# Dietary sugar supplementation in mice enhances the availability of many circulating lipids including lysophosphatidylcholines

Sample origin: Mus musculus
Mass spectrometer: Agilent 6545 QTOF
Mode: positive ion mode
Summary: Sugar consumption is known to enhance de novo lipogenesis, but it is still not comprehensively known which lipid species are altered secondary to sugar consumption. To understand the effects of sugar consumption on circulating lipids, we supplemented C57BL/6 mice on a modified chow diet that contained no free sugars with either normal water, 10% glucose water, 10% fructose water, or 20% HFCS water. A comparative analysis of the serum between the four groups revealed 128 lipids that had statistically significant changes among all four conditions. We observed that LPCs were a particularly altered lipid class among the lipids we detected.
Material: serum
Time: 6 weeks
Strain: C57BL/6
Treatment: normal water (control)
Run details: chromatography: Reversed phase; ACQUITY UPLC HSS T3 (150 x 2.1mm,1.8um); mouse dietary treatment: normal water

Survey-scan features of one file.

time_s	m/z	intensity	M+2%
77	485.4	6.5e3	-
77	384.8	4.5e3	-
78	990.4	7.7e3	11
78	973.3	6.4e3	14
78	1149.3	5.0e3	15
78	164.1	2.5e3	-
79	184.1	1.3e4	-
79	166.1	3.0e3	-
79	192.2	2.8e3	-
79	258.1	2.3e5	1
79	202.2	9.1e3	-
79	205.1	6.8e3	-
79	161.1	5.5e3	-
79	159.1	2.3e3	-
80	192.2	1.6e4	-
80	154.1	2.3e3	-
80	204.1	1.2e5	1
80	160.1	7.2e4	1
80	162.1	3.9e4	14
80	202.2	1.6e4	-
81	520.3	5.1e3	-
81	276.1	2.2e3	14
81	192.2	1.9e4	15
81	174.1	6.8e3	-
81	327.2	2.8e3	-
81	154.1	2.5e3	-
82	166.1	6.7e3	13
82	349.2	3.6e3	-
82	191.1	2.3e3	-
82	180.1	2.2e3	-
82	248.2	2.1e3	-
82	344.2	4.3e3	-
82	158.1	4.2e3	-
82	319.1	3.7e3	-
82	275.1	3.0e3	11
83	280.1	2.7e4	-
83	520.3	7.6e3	-
83	437.2	6.5e3	-
83	164.1	5.8e3	-
83	393.2	1.1e4	-
83	564.4	6.0e3	-
83	481.3	5.5e3	-
83	257.1	4.7e3	-
83	221.0	4.7e3	-
83	214.1	3.0e3	13
83	247.1	2.5e3	-
84	349.2	1.5e4	-
84	305.2	1.4e4	-
84	608.4	4.5e3	-
84	652.4	2.9e3	15
84	520.3	8.7e3	7
84	525.3	4.7e3	5
85	476.3	1.2e4	5
85	437.2	1.1e4	4
85	481.3	6.7e3	-
85	569.3	3.2e3	-
85	235.2	2.8e3	-
86	393.2	1.6e4	4
86	432.3	1.4e4	-
86	371.2	5.7e3	-
86	349.2	2.5e4	2
86	388.3	1.6e4	4
86	274.1	3.2e3	-
86	415.3	2.7e3	-
87	305.2	3.8e4	2
87	316.2	2.5e4	3
87	344.2	1.5e4	-
87	327.2	1.4e4	3
87	409.2	2.6e3	-
87	261.1	3.1e4	2
87	283.2	2.0e4	3
87	239.1	8.2e3	6
87	371.2	6.1e3	5
87	300.2	4.3e3	-
87	177.1	2.2e3	-
88	217.1	1.8e4	-
88	365.2	3.7e3	10
88	321.1	3.6e3	10
88	195.1	3.4e3	-
88	152.1	2.3e3	-
88	277.1	2.2e3	-
91	173.1	4.2e3	-
92	599.4	2.4e4	5
93	156.1	2.3e3	-
94	526.4	8.5e3	-
94	526.9	5.3e3	-
94	165.1	4.6e3	-
94	882.6	2.6e3	19
94	441.8	6.5e3	-
94	442.3	3.3e3	-
96	166.1	2.7e3	-
97	367.1	5.9e3	8
98	430.2	6.6e3	-
100	192.1	5.9e3	-
102	278.2	4.7e3	-
102	226.2	2.9e3	-
103	309.2	3.3e3	-
103	331.2	3.1e3	-
105	266.2	2.1e3	-
105	226.2	6.6e3	-
107	583.4	2.4e3	-
108	384.3	4.0e3	-
108	367.3	3.7e3	-
108	389.3	2.5e3	-
109	171.2	3.0e3	-
114	228.2	2.9e3	-
115	489.3	3.2e3	-
115	442.3	5.6e3	-
116	460.3	4.9e3	-
117	474.3	1.4e5	3
117	249.1	4.9e3	-
118	488.3	1.9e4	-
118	281.1	1.9e4	-
118	387.2	1.2e6	3
118	404.2	1.9e5	3
118	267.1	1.3e5	2
118	790.4	3.4e4	10
118	425.1	1.5e4	-
118	432.2	6.4e3	-
118	460.3	5.9e3	7
118	503.3	3.1e3	-
119	409.2	2.1e4	-
119	369.2	1.3e4	5
119	795.3	4.0e3	14
119	265.1	2.3e3	-
119	263.1	2.7e3	-
120	431.2	2.7e4	-
120	489.3	5.2e3	-
122	159.0	4.0e3	-
123	500.4	3.6e3	-
123	426.3	2.1e3	-
128	199.0	4.6e3	-
128	274.3	3.0e3	-
129	352.9	3.1e3	-
133	172.2	5.8e3	-
134	558.4	2.2e3	-
135	415.2	2.3e3	-
138	240.2	2.5e3	-
138	343.3	4.6e3	-
142	226.3	2.6e3	-
145	267.1	3.3e3	-
147	488.3	3.1e3	-
148	474.3	4.6e3	-
149	387.2	8.7e3	4
150	237.1	4.3e3	-
156	304.3	4.6e3	-
156	487.4	3.0e3	-
161	230.2	2.4e3	-
167	470.3	2.2e3	-
168	369.2	4.1e3	-
168	456.3	2.7e3	-
169	280.2	3.4e3	-
169	219.2	2.9e3	-
170	327.1	3.5e3	-
177	177.0	8.3e3	-
180	256.3	2.6e3	-
180	515.4	2.3e3	-
183	501.4	5.3e3	10
183	487.4	3.4e3	-
184	487.4	3.8e3	-
185	542.3	3.0e4	5
197	892.5	2.2e3	-
197	468.3	2.9e3	-
198	518.3	8.8e3	7
200	848.5	2.4e3	-
203	804.5	2.4e3	-
206	760.5	2.1e3	-
207	568.3	3.3e4	5
214	494.3	1.5e4	5
216	660.5	2.5e3	-
217	616.5	2.4e3	-
218	544.3	3.2e4	5
219	515.4	4.9e3	-
219	501.4	3.7e3	-
219	314.3	2.4e3	-
220	568.3	2.4e5	4
220	616.5	3.2e3	-
223	522.3	3.6e3	-
224	520.3	1.1e5	-
224	572.4	4.3e3	10
225	184.1	5.3e3	-
227	332.3	3.1e3	-
229	616.2	1.6e4	-
229	526.3	2.7e3	-
230	528.4	5.3e3	-
233	544.3	3.0e5	3
234	484.4	6.5e3	6
239	440.4	6.4e3	5
240	520.3	7.1e5	-
240	184.1	2.6e3	-
242	520.3	7.5e5	3
242	542.3	4.0e3	-
243	396.3	5.4e3	7
246	371.2	3.2e3	-
248	335.3	2.8e3	-
251	570.4	4.5e3	9
252	291.3	2.2e3	-
254	478.3	2.3e3	-
264	369.1	2.1e3	-
268	529.4	3.2e3	-
269	515.4	2.2e3	12
271	184.1	3.6e3	-
271	496.3	6.5e4	3
272	722.5	2.2e3	-
277	546.4	1.3e4	5
278	506.3	9.3e3	-
278	678.5	2.6e3	11
279	576.3	4.7e4	6
279	489.2	3.7e4	5
279	249.1	3.9e3	-
280	590.3	8.1e3	9
280	369.2	3.8e3	-
283	634.5	2.9e3	-
285	556.4	2.2e3	-
287	402.4	4.3e3	-
287	590.4	2.7e3	-
290	512.4	2.1e3	-
293	546.4	2.3e3	-
295	496.3	4.3e5	3
295	518.3	2.7e3	-
296	468.4	2.2e3	-
297	184.1	2.5e3	-
298	522.4	7.8e3	-
310	282.3	5.2e3	-
311	454.3	5.6e3	-
317	321.2	2.4e3	-
318	281.2	2.7e3	-
321	522.4	8.3e4	3
327	282.3	5.4e3	-
329	282.3	5.4e3	-
329	428.4	2.9e3	-
330	570.5	2.2e3	-
339	526.4	2.2e3	-
341	282.3	5.8e3	-
350	321.2	2.2e3	-
375	336.3	2.8e3	-
383	576.3	4.1e3	-
383	590.3	2.9e3	-
391	352.3	3.1e3	-
392	439.4	2.2e3	-
402	524.4	6.1e3	-
414	430.4	4.4e3	-
433	524.4	5.5e4	4
446	637.3	6.6e4	5
446	738.4	3.5e4	7
447	654.3	1.6e5	4
447	724.4	7.3e4	6
447	659.3	1.3e4	6
447	681.3	7.6e3	9
447	675.3	2.6e3	-
452	234.2	3.5e3	-
453	482.3	4.7e3	-
461	256.3	3.1e3	-
477	440.4	3.9e3	-
482	440.4	2.1e4	-
531	430.4	2.1e3	-
535	473.4	2.6e3	-
568	473.4	4.1e3	-
568	408.3	2.4e3	-
614	282.3	1.8e4	-
614	304.3	3.6e3	-
614	220.9	3.1e3	-
614	262.3	2.5e3	-
615	256.3	2.7e3	-
615	284.3	1.0e4	-
635	310.3	1.5e4	3
637	659.5	2.2e3	-
642	637.5	2.3e3	-
648	615.5	2.4e3	-
655	593.4	2.2e3	-
658	310.3	5.8e3	-
659	571.4	2.5e3	-
662	468.4	1.5e4	5
665	336.3	5.0e3	-
666	549.4	2.2e3	-
695	276.3	1.3e4	-
710	371.3	4.1e3	-
710	393.3	4.6e3	-
738	417.2	2.6e3	-
739	724.4	3.9e3	-
741	694.4	2.2e3	-
742	665.4	5.7e3	-
742	708.4	2.5e5	5
742	722.4	1.6e5	6
742	638.3	7.0e4	5
742	621.3	6.2e4	5
742	736.4	9.1e3	11
742	1263.6	2.2e3	28
743	643.3	3.5e4	6
744	659.3	5.6e3	13
751	540.4	6.8e3	-
752	541.4	2.2e3	-
762	312.3	2.8e4	2
762	334.3	7.2e3	-
762	282.3	1.0e4	-
762	304.3	3.7e3	-
765	283.3	2.2e3	-
765	382.4	2.8e3	-
766	360.3	4.1e4	3
767	619.6	4.0e3	15
767	697.7	7.9e3	10
768	678.7	3.8e3	-
769	156.1	2.6e3	-
770	198.2	2.5e3	-
770	303.3	2.3e3	-
770	675.7	4.7e5	9
770	321.3	1.1e4	3
770	170.2	2.4e3	-
770	240.2	2.3e3	-
770	268.3	2.3e3	-
770	184.2	2.2e3	-
771	338.3	9.0e5	2
771	212.2	2.4e3	-
771	226.2	2.6e3	-
771	254.2	2.4e3	-
792	360.3	6.2e3	-
793	675.7	5.3e4	9
793	321.3	2.8e3	-
793	338.3	2.1e5	2
794	697.7	2.3e3	-
797	642.4	3.8e3	12
799	712.5	3.1e3	13
851	822.5	7.0e3	18
852	801.6	1.3e4	-
889	340.4	7.5e4	2
889	679.7	7.8e3	14
890	705.7	2.9e3	-
890	366.4	1.7e4	3
895	568.5	3.3e3	10
897	522.5	2.2e3	-
898	429.4	3.2e3	-
898	740.5	3.4e3	15
899	670.5	2.8e3	12
910	366.4	3.4e3	-
911	756.6	4.3e3	-
915	802.5	2.2e3	16
916	780.6	1.7e4	10
917	806.6	5.1e3	16
917	618.5	2.2e3	13
922	569.4	2.8e3	13
929	783.6	4.3e3	-
930	782.6	9.0e3	-
940	756.6	3.3e3	-
945	725.6	3.4e3	8
946	703.6	1.2e4	10
948	913.5	2.7e3	-
949	828.6	9.6e4	8
949	1612.1	3.4e3	-
949	845.5	2.6e3	17
949	1231.8	2.2e3	-
949	1634.1	2.2e3	-
949	806.6	7.0e5	12
950	829.1	4.2e3	-
950	897.5	2.3e3	-
950	844.5	5.5e3	-
950	1004.5	2.5e3	-
952	896.5	4.7e3	-
954	832.6	6.4e3	-
958	832.6	1.8e4	-
959	832.6	2.3e4	-
959	854.6	3.2e3	16
965	931.5	2.5e3	18
966	628.5	1.4e4	-
966	833.6	1.3e4	6
966	806.6	5.3e4	-
966	909.6	2.4e4	11
966	732.6	6.8e3	11
968	904.6	6.2e4	9
968	627.5	4.9e4	7
968	887.6	3.2e4	10
968	974.7	3.2e3	23
969	764.5	4.5e3	15
970	782.6	9.5e5	11
971	1564.1	5.4e3	-
973	804.6	5.3e4	-
973	872.5	2.5e3	15
974	820.5	3.1e3	21
978	830.6	4.9e3	-
979	808.6	4.7e4	9
979	722.6	2.9e3	-
981	761.6	1.6e4	-
981	700.6	3.0e3	-
982	956.5	2.2e3	-
983	1516.1	2.1e4	-
983	758.6	1.5e6	11
983	1538.1	6.2e3	-
984	1159.8	4.4e3	-
984	1159.3	3.3e3	21
984	780.6	1.0e5	-
984	769.6	2.4e3	-
985	781.1	5.0e3	-
986	781.6	3.9e4	-
986	848.5	5.5e3	-
986	796.5	5.0e3	-
988	849.5	2.4e3	-
989	865.5	2.6e3	-
990	784.6	5.6e4	-
992	785.6	4.7e4	-
994	740.5	7.4e3	12
994	820.6	7.1e3	27
